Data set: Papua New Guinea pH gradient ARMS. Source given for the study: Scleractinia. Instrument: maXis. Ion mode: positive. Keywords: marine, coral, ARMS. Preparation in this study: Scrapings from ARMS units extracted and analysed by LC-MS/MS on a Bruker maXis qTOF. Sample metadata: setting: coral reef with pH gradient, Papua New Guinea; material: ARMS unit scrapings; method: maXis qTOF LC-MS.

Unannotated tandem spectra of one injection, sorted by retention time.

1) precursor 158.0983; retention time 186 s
moz: [93.056, 93.069, 105.033, 105.056, 117.056, 118.060, 122.949, 124.972, 129.064, 130.064, 139.011, 141.055, 142.065, 143.071, 143.134, 144.073, 144.099, 156.079, 158.098]
intensity: [112, 159, 143, 162, 764, 170, 128, 159, 115, 999, 156, 167, 608, 376, 73, 159, 164, 143, 146]

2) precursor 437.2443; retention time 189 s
moz: [111.046, 127.084, 128.039, 136.073, 146.099, 156.076, 172.107, 177.101, 178.995, 179.962, 202.054, 205.911, 219.154, 222.891, 229.133, 230.140, 237.143, 263.104, 267.083, 271.906, 273.092, 282.907, 295.883, 311.194, 313.058, 315.991, 321.120, 324.234, 332.387, 333.913, 355.054, 363.652, 373.152, 376.122, 384.403, 398.897]
intensity: [532, 449, 440, 348, 797, 385, 495, 376, 403, 312, 568, 495, 468, 999, 330, 330, 458, 559, 486, 596, 486, 385, 532, 376, 367, 394, 385, 376, 587, 367, 577, 513, 357, 486, 614, 403]

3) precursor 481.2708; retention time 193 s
moz: [113.071, 120.091, 121.024, 139.049, 171.095, 189.023, 198.082, 211.113, 213.994, 224.046, 228.028, 245.131, 251.100, 267.116, 278.200, 279.090, 282.897, 283.905, 288.122, 297.041, 297.069, 309.984, 320.147, 323.184, 331.147, 336.857, 339.009, 345.026, 346.088, 391.868, 396.424, 403.053, 404.117, 422.873, 433.846, 478.273]
intensity: [854, 811, 594, 767, 478, 666, 550, 608, 868, 594, 782, 637, 652, 536, 709, 753, 797, 797, 579, 666, 536, 521, 492, 666, 782, 594, 999, 594, 594, 565, 811, 753, 637, 492, 608, 536]

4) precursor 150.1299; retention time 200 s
moz: [91.050, 94.074, 106.062, 108.082, 117.026, 119.074, 120.079, 122.099, 134.095, 134.113, 135.103, 136.108, 137.068, 137.140]
intensity: [148, 206, 53, 128, 78, 184, 391, 134, 675, 165, 999, 285, 56, 120]

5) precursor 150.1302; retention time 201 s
moz: [92.050, 103.006, 106.062, 107.073, 110.082, 114.986, 120.080, 121.080, 132.079, 133.080, 134.095, 134.113, 134.944, 135.104, 135.165, 136.106, 139.058]
intensity: [150, 166, 87, 135, 178, 96, 240, 138, 169, 172, 793, 237, 79, 999, 54, 288, 87]

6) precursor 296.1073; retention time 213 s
moz: [53.895, 106.072, 115.022, 115.965, 117.997, 121.098, 121.956, 125.021, 137.084, 149.014, 164.969, 183.140, 185.052, 189.050, 195.062, 205.007, 211.066, 213.073, 215.046, 219.196, 221.954, 227.086, 229.075, 229.998, 232.931, 233.954, 236.099, 236.132, 238.942, 239.071, 247.048, 247.090, 247.972, 250.949, 251.046, 271.053]
intensity: [357, 333, 392, 345, 315, 291, 321, 309, 309, 303, 321, 238, 262, 238, 327, 303, 250, 999, 274, 303, 339, 375, 226, 339, 291, 220, 291, 244, 232, 238, 333, 238, 232, 280, 345, 232]

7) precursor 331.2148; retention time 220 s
moz: [101.948, 105.070, 108.080, 123.018, 129.069, 135.115, 140.005, 158.971, 169.084, 170.994, 183.048, 190.113, 191.017, 197.024, 202.128, 202.954, 207.032, 209.047, 215.119, 217.129, 219.051, 222.001, 223.114, 227.060, 242.071, 250.895, 258.130, 292.361, 299.006, 300.195, 301.154, 319.090, 328.061]
intensity: [769, 569, 723, 707, 953, 999, 692, 953, 676, 753, 753, 923, 723, 261, 676, 999, 784, 615, 661, 707, 492, 861, 600, 630, 692, 769, 723, 800, 384, 846, 646, 323, 661]

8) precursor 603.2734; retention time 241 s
moz: [105.056, 106.941, 161.976, 175.023, 209.076, 211.144, 213.078, 228.091, 230.116, 256.901, 269.094, 275.045, 289.120, 310.178, 311.064, 313.124, 313.177, 314.128, 314.235, 315.130, 319.147, 359.168, 360.833, 384.934, 395.114, 424.483, 425.176, 451.021, 457.145, 465.820, 498.152, 502.948, 503.198, 550.353, 575.200, 600.570]
intensity: [39, 47, 54, 28, 129, 39, 103, 59, 37, 55, 40, 46, 58, 28, 30, 999, 64, 298, 29, 53, 31, 29, 29, 36, 33, 31, 55, 39, 53, 34, 39, 36, 47, 47, 29, 39]

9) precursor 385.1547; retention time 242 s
moz: [109.023, 115.069, 119.085, 121.032, 127.034, 159.039, 160.110, 164.078, 171.054, 172.998, 176.112, 181.128, 189.015, 190.893, 192.906, 195.032, 195.062, 196.069, 208.975, 213.071, 214.084, 219.122, 231.964, 252.926, 273.078, 273.160, 281.098, 281.135, 282.095, 293.048, 299.110, 300.109, 301.105, 314.993, 315.234, 385.151]
intensity: [150, 159, 187, 140, 215, 156, 165, 159, 172, 200, 178, 137, 156, 162, 153, 140, 849, 381, 150, 999, 165, 169, 219, 190, 181, 153, 793, 147, 190, 197, 649, 356, 225, 200, 165, 440]

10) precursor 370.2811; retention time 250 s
moz: [107.081, 109.082, 117.065, 120.075, 134.097, 136.107, 141.020, 147.116, 148.119, 149.118, 150.123, 160.112, 162.128, 163.131, 185.117, 188.154, 189.996, 190.166, 191.166, 206.935, 207.072, 213.046, 221.189, 233.066, 255.013, 270.856, 278.140, 278.848, 284.915, 294.901, 310.899, 313.212, 323.209, 334.240, 352.254, 362.870]
intensity: [347, 373, 279, 252, 510, 331, 268, 458, 358, 237, 573, 363, 999, 242, 300, 347, 279, 289, 458, 310, 231, 373, 305, 294, 258, 400, 258, 310, 316, 358, 242, 353, 289, 268, 279, 268]

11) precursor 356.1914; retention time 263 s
moz: [95.088, 105.058, 129.069, 148.083, 154.061, 156.082, 156.106, 157.087, 158.089, 160.125, 165.017, 172.079, 173.020, 174.093, 179.906, 180.179, 184.073, 186.079, 196.135, 197.134, 198.090, 202.085, 203.082, 211.064, 212.947, 221.118, 239.931, 240.066, 248.922, 250.155, 269.146, 274.020, 293.137, 303.192, 309.137, 311.145]
intensity: [169, 129, 461, 147, 153, 999, 158, 121, 150, 139, 150, 139, 158, 163, 129, 129, 361, 158, 145, 177, 139, 453, 174, 139, 134, 166, 137, 185, 158, 179, 163, 161, 150, 129, 129, 147]

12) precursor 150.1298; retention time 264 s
moz: [91.052, 93.044, 98.960, 105.070, 106.069, 108.082, 118.067, 118.097, 119.070, 120.081, 121.030, 121.089, 123.027, 132.961, 134.095, 134.984, 135.103, 136.028, 136.106, 136.903, 137.052, 138.095, 148.110, 150.127]
intensity: [59, 65, 85, 61, 126, 62, 84, 75, 65, 251, 85, 68, 72, 81, 463, 72, 999, 48, 314, 37, 24, 81, 73, 149]

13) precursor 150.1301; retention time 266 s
moz: [65.976, 91.054, 92.056, 94.058, 94.072, 107.070, 107.085, 116.062, 116.925, 118.066, 120.079, 121.089, 134.096, 134.868, 135.103, 136.103, 137.105, 148.107, 150.126]
intensity: [21, 58, 51, 73, 70, 53, 27, 71, 42, 36, 189, 118, 318, 36, 999, 175, 57, 20, 189]

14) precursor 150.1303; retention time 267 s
moz: [91.054, 103.052, 105.056, 106.062, 107.070, 118.060, 120.078, 121.083, 122.097, 122.127, 123.099, 134.065, 134.095, 134.916, 135.102, 135.135, 136.107, 138.088, 139.164, 150.127]
intensity: [53, 48, 63, 42, 58, 47, 159, 50, 79, 36, 47, 63, 675, 43, 999, 88, 196, 54, 31, 105]

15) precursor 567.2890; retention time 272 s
moz: [158.962, 213.124, 220.926, 261.055, 288.917, 311.064, 321.241, 328.101, 345.134, 348.228, 359.059, 359.187, 368.125, 375.184, 375.219, 389.022, 401.792, 405.126, 405.254, 416.221, 435.926, 438.853, 440.847, 446.271, 454.146, 460.860, 472.100, 491.217, 495.057, 520.129, 531.066, 532.787, 535.165, 551.279, 564.379, 565.298]
intensity: [999, 467, 358, 521, 402, 500, 434, 380, 347, 445, 467, 597, 543, 369, 326, 347, 380, 380, 554, 423, 640, 532, 391, 532, 293, 369, 260, 554, 326, 347, 434, 293, 456, 337, 304, 695]

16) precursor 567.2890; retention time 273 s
moz: [125.088, 143.992, 154.049, 165.030, 171.122, 207.932, 251.109, 280.162, 291.246, 300.071, 328.945, 329.180, 345.104, 366.229, 371.289, 375.983, 383.845, 384.009, 389.901, 390.876, 467.187, 471.222, 479.196, 507.202, 512.360, 513.460, 516.169, 518.197, 519.212, 538.355, 548.287, 560.862, 564.785, 564.875, 565.251, 565.476]
intensity: [308, 292, 365, 519, 292, 162, 357, 341, 479, 430, 406, 308, 357, 365, 381, 487, 398, 341, 422, 390, 325, 292, 284, 333, 276, 438, 308, 260, 235, 187, 390, 446, 235, 179, 999, 341]

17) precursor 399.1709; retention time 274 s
moz: [127.037, 135.062, 147.084, 147.113, 153.057, 160.107, 175.109, 195.063, 202.116, 206.926, 206.978, 208.912, 209.077, 210.089, 211.092, 213.072, 214.066, 215.093, 226.956, 237.081, 241.913, 250.139, 251.876, 268.096, 269.136, 279.097, 294.959, 295.115, 296.123, 299.106, 300.114, 301.116, 303.885, 303.910, 317.935, 357.149]
intensity: [165, 147, 192, 127, 200, 153, 127, 445, 174, 144, 192, 156, 964, 136, 183, 731, 127, 162, 171, 147, 133, 186, 136, 186, 159, 171, 127, 999, 236, 295, 156, 130, 127, 165, 203, 195]

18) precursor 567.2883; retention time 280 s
moz: [109.069, 109.104, 163.067, 173.093, 176.056, 177.133, 185.133, 214.130, 242.948, 255.060, 269.188, 313.131, 323.166, 337.957, 339.210, 347.192, 355.185, 362.195, 390.943, 398.141, 414.233, 437.194, 452.023, 453.213, 455.180, 456.183, 469.195, 474.255, 479.182, 504.276, 505.274, 506.264, 520.224, 525.229, 529.351, 534.271]
intensity: [396, 405, 448, 500, 431, 456, 491, 482, 396, 379, 517, 508, 379, 413, 611, 448, 439, 456, 413, 396, 396, 508, 525, 491, 465, 525, 999, 431, 474, 456, 396, 869, 422, 431, 491, 482]

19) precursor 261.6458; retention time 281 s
moz: [97.990, 99.978, 103.975, 111.004, 113.989, 123.073, 134.102, 135.940, 150.090, 161.131, 164.997, 176.027, 181.903, 197.022, 200.160, 202.034, 202.082, 203.074, 205.081, 212.979, 215.145, 217.073, 223.129, 233.081, 246.136, 253.135, 255.207]
intensity: [456, 662, 532, 521, 456, 467, 521, 814, 771, 999, 510, 543, 673, 564, 445, 597, 575, 792, 695, 543, 543, 717, 434, 586, 706, 597, 489]

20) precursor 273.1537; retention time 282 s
moz: [107.082, 113.987, 121.099, 135.122, 147.120, 186.139, 202.875, 206.111, 213.159, 221.746, 222.134, 235.124, 244.132, 253.131, 262.140, 271.184]
intensity: [780, 459, 408, 367, 525, 520, 367, 678, 362, 362, 362, 999, 535, 550, 367, 464]

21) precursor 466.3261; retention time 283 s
moz: [147.118, 152.101, 158.080, 161.131, 173.131, 177.122, 183.116, 184.094, 196.120, 197.134, 198.109, 209.130, 210.135, 213.162, 214.166, 224.135, 225.169, 227.143, 227.180, 228.146, 229.156, 237.162, 241.155, 241.196, 243.177, 281.186, 293.227, 319.240, 319.288, 320.244, 337.253, 338.255, 355.270, 412.284, 413.282, 414.291]
intensity: [125, 114, 217, 135, 233, 146, 167, 100, 134, 97, 127, 396, 110, 218, 112, 96, 100, 277, 180, 199, 97, 108, 162, 198, 117, 180, 121, 311, 103, 138, 877, 314, 102, 999, 304, 130]

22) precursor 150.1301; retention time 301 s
moz: [91.056, 93.069, 94.078, 104.052, 105.056, 106.056, 107.007, 107.073, 107.087, 116.977, 118.064, 119.068, 120.078, 121.085, 121.919, 122.018, 122.097, 132.068, 134.095, 135.103, 135.162, 136.107, 137.022, 148.105, 150.127]
intensity: [24, 52, 70, 70, 71, 53, 54, 58, 61, 58, 84, 71, 470, 72, 40, 84, 72, 66, 999, 832, 29, 119, 42, 50, 121]

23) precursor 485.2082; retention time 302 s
moz: [121.103, 135.083, 135.104, 185.055, 195.064, 199.114, 209.076, 210.085, 213.070, 214.079, 215.087, 221.065, 253.040, 261.100, 262.143, 277.076, 281.100, 289.090, 293.055, 294.133, 295.115, 296.116, 299.110, 300.111, 308.878, 336.054, 344.188, 351.153, 365.377, 381.152, 382.156, 385.143, 386.149, 452.434, 472.273, 485.201]
intensity: [105, 82, 74, 68, 347, 99, 508, 76, 254, 74, 93, 70, 77, 79, 101, 87, 138, 98, 108, 82, 999, 79, 736, 141, 77, 73, 104, 90, 82, 705, 232, 181, 110, 74, 98, 663]

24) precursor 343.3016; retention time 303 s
moz: [100.987, 109.098, 135.074, 136.040, 137.063, 139.110, 145.097, 147.024, 153.092, 158.057, 159.034, 165.158, 167.035, 178.061, 183.174, 185.092, 193.097, 195.069, 205.095, 207.052, 208.990, 214.932, 219.072, 233.106, 234.109, 240.231, 241.237, 242.078, 242.239, 246.995, 284.227, 287.205, 299.048, 306.110, 323.227, 339.199]
intensity: [126, 128, 134, 106, 124, 117, 100, 134, 124, 121, 141, 132, 95, 113, 195, 97, 143, 163, 182, 100, 137, 117, 102, 113, 139, 999, 479, 100, 117, 102, 134, 137, 113, 143, 143, 111]

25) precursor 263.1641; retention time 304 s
moz: [106.004, 109.065, 110.977, 118.979, 121.101, 131.086, 139.002, 139.114, 140.008, 142.045, 144.063, 149.053, 153.018, 165.130, 172.036, 175.025, 181.066, 183.067, 184.097, 195.064, 196.078, 199.080, 202.093, 203.083, 204.087, 206.119, 213.077, 215.110, 217.094, 221.087, 230.167, 231.089, 234.996, 239.095, 243.088, 261.128]
intensity: [128, 111, 137, 87, 169, 122, 126, 117, 111, 119, 143, 117, 117, 100, 130, 115, 98, 76, 98, 298, 119, 202, 100, 119, 126, 124, 178, 98, 113, 206, 113, 193, 91, 91, 135, 999]

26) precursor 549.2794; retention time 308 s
moz: [104.105, 105.066, 147.099, 194.932, 209.082, 222.948, 238.140, 241.156, 245.078, 267.204, 281.096, 283.198, 289.107, 300.954, 314.101, 316.943, 350.195, 357.127, 382.229, 389.238, 396.167, 405.198, 411.222, 415.162, 437.203, 438.881, 443.220, 445.241, 448.865, 450.941, 455.789, 473.125, 480.238, 486.245, 517.292, 547.263]
intensity: [602, 477, 829, 693, 488, 556, 500, 533, 500, 568, 613, 579, 545, 545, 704, 454, 500, 522, 466, 443, 454, 511, 999, 477, 670, 590, 522, 454, 477, 613, 488, 545, 647, 556, 681, 477]

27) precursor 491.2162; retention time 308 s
moz: [113.069, 141.138, 143.029, 178.086, 189.031, 194.058, 196.097, 196.137, 197.053, 197.096, 204.096, 210.087, 221.127, 236.120, 264.131, 271.092, 278.071, 282.071, 306.120, 307.100, 316.111, 335.170, 339.151, 351.152, 363.143, 364.153, 379.131, 380.179, 391.143, 408.165, 414.181, 446.184, 448.162, 473.195, 474.201, 491.209]
intensity: [269, 154, 213, 513, 154, 159, 469, 203, 151, 208, 161, 203, 677, 164, 281, 220, 154, 178, 281, 166, 195, 198, 220, 279, 400, 266, 225, 151, 164, 322, 388, 176, 325, 379, 239, 999]

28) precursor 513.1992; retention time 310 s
moz: [100.111, 108.088, 119.083, 119.109, 163.146, 175.144, 185.133, 191.026, 197.075, 197.134, 213.166, 215.184, 221.921, 236.145, 259.209, 276.202, 287.168, 298.993, 299.176, 350.877, 351.243, 352.243, 353.406, 404.253, 404.934, 409.242, 425.830, 454.206, 469.056, 471.292, 472.307, 484.347, 494.344, 494.416, 495.342, 496.786]
intensity: [518, 707, 905, 566, 462, 415, 415, 603, 575, 396, 632, 443, 434, 424, 999, 405, 453, 471, 509, 481, 471, 462, 443, 500, 660, 396, 415, 405, 396, 500, 405, 434, 481, 462, 481, 453]

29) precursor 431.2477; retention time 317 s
moz: [117.068, 123.122, 135.081, 159.942, 173.007, 173.072, 175.999, 192.065, 193.964, 195.102, 207.101, 217.065, 229.052, 243.114, 261.107, 278.905, 289.145, 292.910, 294.916, 305.172, 315.076, 331.058, 333.165, 336.190, 349.186, 351.162, 356.188, 356.917, 363.235, 390.197, 401.685, 404.907, 422.171, 429.180, 429.221, 429.329]
intensity: [586, 692, 599, 772, 586, 573, 972, 812, 772, 839, 746, 919, 573, 879, 786, 652, 812, 759, 932, 786, 999, 613, 599, 839, 866, 586, 786, 599, 666, 879, 706, 626, 666, 666, 652, 706]

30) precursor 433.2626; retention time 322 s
moz: [112.098, 129.141, 132.104, 156.138, 157.097, 169.048, 178.011, 178.120, 189.108, 207.038, 218.958, 219.049, 229.115, 229.187, 233.063, 249.102, 262.089, 283.206, 293.107, 301.204, 315.118, 317.078, 344.141, 355.159, 359.867, 367.179, 373.160, 375.212, 389.172, 407.128, 431.178, 431.235]
intensity: [532, 360, 409, 295, 491, 442, 328, 409, 262, 500, 434, 311, 319, 287, 393, 434, 328, 229, 221, 442, 434, 581, 278, 385, 508, 377, 377, 254, 377, 401, 139, 999]

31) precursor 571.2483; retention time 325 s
moz: [107.087, 158.996, 195.069, 201.158, 205.081, 210.093, 258.256, 281.095, 292.885, 295.113, 296.114, 299.109, 314.171, 329.108, 367.127, 369.910, 375.670, 381.150, 382.143, 383.152, 385.148, 386.147, 424.221, 430.826, 434.220, 463.791, 466.009, 467.187, 468.180, 469.211, 472.176, 474.160, 483.239, 526.435, 536.399, 551.291]
intensity: [168, 197, 181, 171, 177, 184, 200, 256, 197, 743, 253, 371, 204, 164, 174, 161, 158, 999, 210, 322, 654, 204, 145, 145, 197, 177, 194, 371, 227, 181, 355, 145, 164, 151, 174, 148]

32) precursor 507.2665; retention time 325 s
moz: [111.078, 137.056, 159.107, 169.123, 185.201, 192.942, 196.168, 201.054, 220.926, 221.148, 277.126, 283.088, 288.914, 292.875, 294.085, 294.184, 294.949, 296.284, 327.204, 334.178, 335.194, 359.798, 362.177, 390.043, 404.341, 411.084, 419.333, 444.847, 445.178, 445.250, 447.285, 473.229, 477.211, 477.727, 490.352, 505.259]
intensity: [785, 813, 785, 614, 757, 813, 543, 956, 585, 999, 771, 600, 857, 685, 671, 685, 500, 671, 685, 571, 585, 571, 543, 500, 571, 671, 628, 514, 614, 857, 543, 557, 757, 800, 728, 671]

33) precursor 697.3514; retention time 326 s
moz: [169.092, 198.090, 218.113, 220.941, 234.118, 235.130, 247.130, 252.091, 262.911, 293.178, 324.879, 352.890, 358.200, 367.182, 389.862, 395.668, 397.170, 403.121, 403.273, 426.812, 469.151, 485.920, 507.251, 525.079, 528.816, 534.281, 581.398, 590.083, 591.350, 619.243, 623.038, 632.983, 694.626, 695.326, 695.336, 695.449]
intensity: [274, 303, 296, 422, 540, 363, 385, 289, 459, 385, 289, 437, 400, 259, 377, 496, 266, 355, 259, 370, 318, 311, 363, 363, 296, 266, 303, 392, 363, 266, 452, 422, 333, 414, 999, 318]

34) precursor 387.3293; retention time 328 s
moz: [98.063, 105.068, 113.067, 114.051, 115.058, 115.085, 116.069, 116.090, 118.073, 121.100, 141.063, 158.077, 158.931, 161.129, 180.173, 195.132, 199.103, 215.067, 235.231, 241.116, 248.141, 254.241, 264.278, 285.104, 287.309, 295.151, 305.053, 319.161, 333.284, 341.167, 348.187, 350.911, 352.308, 353.279, 370.301, 385.220]
intensity: [105, 100, 239, 123, 112, 999, 702, 103, 152, 149, 214, 123, 112, 114, 114, 109, 112, 165, 107, 127, 120, 129, 132, 118, 114, 112, 109, 112, 112, 105, 105, 120, 103, 114, 120, 125]

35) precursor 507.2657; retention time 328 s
moz: [129.990, 135.000, 173.077, 249.105, 252.088, 253.170, 265.136, 267.163, 269.146, 281.172, 292.154, 296.144, 304.889, 314.899, 345.203, 346.207, 347.256, 348.893, 377.230, 379.197, 380.131, 393.249, 405.823, 412.874, 417.220, 422.792, 430.950, 433.200, 450.223, 461.137, 462.176, 473.944, 478.286, 490.392, 501.018, 505.240]
intensity: [568, 590, 500, 556, 534, 545, 284, 556, 556, 454, 420, 590, 466, 363, 999, 726, 363, 454, 238, 670, 466, 420, 511, 500, 454, 466, 795, 238, 624, 522, 511, 477, 579, 454, 295, 420]

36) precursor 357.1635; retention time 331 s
moz: [103.032, 107.087, 140.029, 145.105, 149.010, 161.030, 161.134, 170.073, 172.052, 174.030, 183.040, 192.045, 195.101, 201.014, 203.024, 204.110, 217.035, 220.926, 233.029, 235.045, 237.037, 248.097, 249.104, 251.049, 275.131, 276.127, 277.135, 278.127, 281.095, 293.056, 297.093, 311.066, 315.158, 318.170, 329.122, 339.152]
intensity: [181, 277, 146, 157, 346, 170, 229, 160, 165, 184, 184, 170, 202, 165, 160, 157, 152, 168, 237, 181, 168, 250, 293, 202, 179, 999, 261, 152, 226, 357, 157, 240, 218, 176, 165, 160]

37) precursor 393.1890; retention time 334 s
moz: [112.087, 118.073, 119.085, 121.098, 133.067, 133.097, 145.102, 149.134, 156.034, 158.928, 167.030, 169.107, 171.116, 184.006, 184.984, 189.061, 212.895, 255.134, 278.775, 288.190, 289.197, 289.242, 290.187, 291.127, 301.213, 305.133, 309.135, 315.160, 317.202, 319.233, 322.198, 324.123, 336.233, 337.157, 351.933, 368.205]
intensity: [210, 170, 131, 182, 125, 149, 179, 216, 188, 219, 164, 200, 143, 128, 152, 128, 134, 128, 158, 999, 592, 216, 143, 158, 155, 140, 143, 140, 222, 191, 143, 149, 170, 131, 131, 134]

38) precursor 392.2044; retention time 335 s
moz: [107.964, 119.999, 121.064, 128.059, 141.126, 144.085, 149.023, 159.119, 169.100, 193.056, 197.080, 205.092, 211.072, 220.935, 239.117, 241.948, 251.094, 257.948, 267.096, 269.104, 288.192, 289.199, 291.157, 301.213, 303.113, 309.126, 319.115, 331.162, 333.204, 335.194, 347.144, 347.181, 353.215, 359.164, 375.211, 381.288]
intensity: [77, 71, 87, 90, 90, 93, 73, 76, 80, 93, 82, 60, 91, 70, 94, 93, 79, 88, 65, 71, 999, 377, 70, 74, 63, 71, 63, 99, 105, 68, 90, 71, 68, 62, 65, 74]

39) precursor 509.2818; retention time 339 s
moz: [109.061, 140.144, 149.056, 155.113, 158.964, 158.999, 182.997, 195.096, 207.135, 213.069, 216.104, 220.935, 225.117, 235.054, 249.177, 267.077, 268.089, 274.145, 287.154, 297.199, 308.245, 354.900, 357.142, 361.117, 389.163, 392.200, 404.717, 407.742, 411.129, 420.818, 438.189, 440.195, 464.177, 473.376, 492.294, 507.316]
intensity: [772, 847, 984, 863, 696, 863, 787, 893, 908, 681, 817, 847, 711, 923, 772, 727, 802, 666, 666, 817, 863, 666, 757, 772, 666, 878, 802, 908, 802, 727, 666, 711, 832, 999, 757, 727]

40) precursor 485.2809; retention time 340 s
moz: [119.085, 160.102, 173.077, 188.971, 195.110, 213.052, 219.099, 230.158, 231.171, 246.117, 249.186, 259.088, 262.991, 269.084, 286.227, 299.913, 306.901, 324.919, 329.072, 332.242, 341.207, 347.775, 349.168, 352.079, 355.181, 360.894, 367.018, 372.871, 387.853, 390.019, 395.126, 429.047, 451.190, 479.410, 482.273, 483.300]
intensity: [661, 876, 876, 738, 999, 569, 753, 861, 707, 922, 661, 968, 584, 738, 476, 661, 738, 492, 584, 861, 584, 707, 661, 461, 492, 938, 615, 523, 461, 846, 722, 461, 584, 753, 645, 738]
